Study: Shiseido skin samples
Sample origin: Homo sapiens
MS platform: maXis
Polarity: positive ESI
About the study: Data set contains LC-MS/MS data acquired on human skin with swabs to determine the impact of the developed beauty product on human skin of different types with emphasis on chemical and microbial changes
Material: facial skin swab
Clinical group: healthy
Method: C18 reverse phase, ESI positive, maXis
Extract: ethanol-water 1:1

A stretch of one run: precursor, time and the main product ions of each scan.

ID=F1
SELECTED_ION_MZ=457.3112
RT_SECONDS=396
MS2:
457.314 100
455.264 3
434.209 2
327.159 2
228.204 6
227.200 31
203.092 3
195.111 2
133.088 2
117.093 2

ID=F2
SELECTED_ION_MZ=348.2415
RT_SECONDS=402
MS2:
348.240 100
330.202 12
329.259 13
329.199 38
311.258 15
311.190 43
293.179 24
237.219 17
223.048 13
95.086 9

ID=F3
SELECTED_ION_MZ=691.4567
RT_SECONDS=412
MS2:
691.458 100
656.396 5
457.212 3
439.208 2
359.245 4
349.181 3
282.253 11
281.248 43
269.248 13
133.083 4

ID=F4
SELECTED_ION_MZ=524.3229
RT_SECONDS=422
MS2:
524.319 100
522.302 30
521.977 26
521.299 51
489.765 27
403.223 28
283.264 59
281.248 69
276.215 28
207.001 25

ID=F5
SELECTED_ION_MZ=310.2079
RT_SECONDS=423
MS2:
310.209 100
274.179 29
243.912 7
238.148 15
237.148 7
229.146 10
209.131 12
202.122 8
201.113 13
201.079 9

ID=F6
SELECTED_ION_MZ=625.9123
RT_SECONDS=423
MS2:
624.287 32
578.331 31
510.249 41
453.435 36
386.057 32
377.220 51
320.683 33
307.268 55
269.249 100
255.237 44

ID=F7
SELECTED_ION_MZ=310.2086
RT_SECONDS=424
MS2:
310.207 100
275.271 9
274.175 12
238.144 8
237.137 6
219.091 12
218.984 6
202.123 11
193.117 6
175.097 6

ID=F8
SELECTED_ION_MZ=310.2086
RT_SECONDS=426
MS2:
310.207 100
295.237 17
276.282 16
274.177 60
261.166 19
259.870 17
238.155 25
226.907 15
182.106 25
165.048 19

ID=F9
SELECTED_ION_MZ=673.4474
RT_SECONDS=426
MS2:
673.450 100
669.937 4
603.446 6
549.335 3
420.216 11
393.197 4
365.263 3
295.262 4
281.248 3
177.110 4

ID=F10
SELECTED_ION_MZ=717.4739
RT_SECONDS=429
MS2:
717.476 100
715.451 4
670.472 3
634.459 3
494.190 3
444.249 5
313.273 3
283.258 9
276.157 4
161.114 3

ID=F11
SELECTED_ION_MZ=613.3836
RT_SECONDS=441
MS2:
613.383 100
611.422 12
610.878 7
596.489 6
595.477 16
546.945 5
289.237 6
284.264 6
283.262 28
217.179 14

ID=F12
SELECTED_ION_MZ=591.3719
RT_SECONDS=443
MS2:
591.376 44
589.424 48
450.259 19
379.245 24
310.281 26
309.280 100
308.118 19
283.260 42
254.144 19
178.121 22

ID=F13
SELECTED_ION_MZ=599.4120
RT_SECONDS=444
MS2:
599.414 100
597.240 2
569.364 1
544.325 2
459.253 1
309.280 16
289.240 2
256.235 1
255.230 2
163.140 2

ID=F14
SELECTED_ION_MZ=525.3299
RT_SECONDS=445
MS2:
525.335 100
522.819 13
489.503 17
489.359 12
470.320 13
283.262 83
240.022 12
177.112 21
133.083 11
103.086 17

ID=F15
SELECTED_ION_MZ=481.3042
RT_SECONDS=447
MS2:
481.309 100
479.326 27
373.321 13
366.865 14
322.228 12
284.258 11
283.264 47
281.249 12
245.151 12
243.088 16

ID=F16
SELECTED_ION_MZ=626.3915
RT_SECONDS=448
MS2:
626.389 100
624.419 4
623.887 6
609.462 4
310.282 12
309.277 30
283.263 8
178.094 4
133.111 6
133.085 5

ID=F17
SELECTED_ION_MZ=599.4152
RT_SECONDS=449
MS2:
599.414 100
593.889 6
590.916 5
355.216 10
349.177 6
337.208 11
309.276 50
297.278 11
196.084 5
89.059 9

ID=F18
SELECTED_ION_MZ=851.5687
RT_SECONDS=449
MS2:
851.570 100
841.927 1
808.028 2
604.896 1
596.331 2
587.462 1
284.259 2
283.252 2
261.129 1
134.017 1

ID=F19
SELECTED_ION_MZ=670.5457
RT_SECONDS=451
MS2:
670.542 100
654.529 31
653.519 67
337.102 13
283.261 37
217.176 11
203.163 45
149.115 20
145.120 12
131.106 20

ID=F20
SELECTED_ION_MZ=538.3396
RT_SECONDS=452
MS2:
538.343 100
527.982 13
499.323 14
457.375 11
418.229 14
309.279 29
283.263 25
230.889 12
133.086 17
107.073 30

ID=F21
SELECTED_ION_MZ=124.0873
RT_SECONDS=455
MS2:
124.086 100
95.086 7

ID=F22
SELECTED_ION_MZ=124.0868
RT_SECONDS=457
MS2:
124.088 100
105.003 15

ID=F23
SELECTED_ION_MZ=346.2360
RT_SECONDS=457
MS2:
346.239 100
312.294 17
310.709 21
310.212 20
287.153 18
274.182 24
269.244 54
231.140 16
224.117 15
133.102 18

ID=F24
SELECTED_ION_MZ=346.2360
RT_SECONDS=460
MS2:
346.236 100
331.279 21
316.202 18
310.720 16
269.244 27
238.108 32
233.078 24
228.928 18
174.111 28
168.114 25

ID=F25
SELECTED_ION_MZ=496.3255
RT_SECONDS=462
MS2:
496.331 100
494.323 9
465.335 6
373.744 6
373.231 7
372.768 6
297.277 6
175.133 6
166.092 9
107.069 8

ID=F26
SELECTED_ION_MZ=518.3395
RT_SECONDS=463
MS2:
518.345 100
516.302 39
503.397 33
499.414 29
472.757 29
373.330 29
283.258 82
177.114 30
147.097 42
112.053 32

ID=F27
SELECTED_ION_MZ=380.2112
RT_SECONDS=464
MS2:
358.191 15
357.188 100
339.186 19
335.154 15
217.040 16
212.073 16
203.017 29
189.000 43
185.014 31
170.996 24

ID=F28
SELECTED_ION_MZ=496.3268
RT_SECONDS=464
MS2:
496.323 100
494.358 42
472.664 30
358.122 43
348.652 30
284.264 33
283.259 57
238.115 29
145.100 30
117.089 34

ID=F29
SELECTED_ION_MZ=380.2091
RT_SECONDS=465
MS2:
359.197 14
358.186 20
357.195 100
340.184 14
339.183 22
337.170 17
203.019 19
191.000 14
189.004 29
170.993 31

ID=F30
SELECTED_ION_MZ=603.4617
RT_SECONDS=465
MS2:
603.453 15
601.423 100
359.232 5
358.236 11
357.234 30
340.227 14
339.220 91
321.209 23
320.202 4
175.134 6
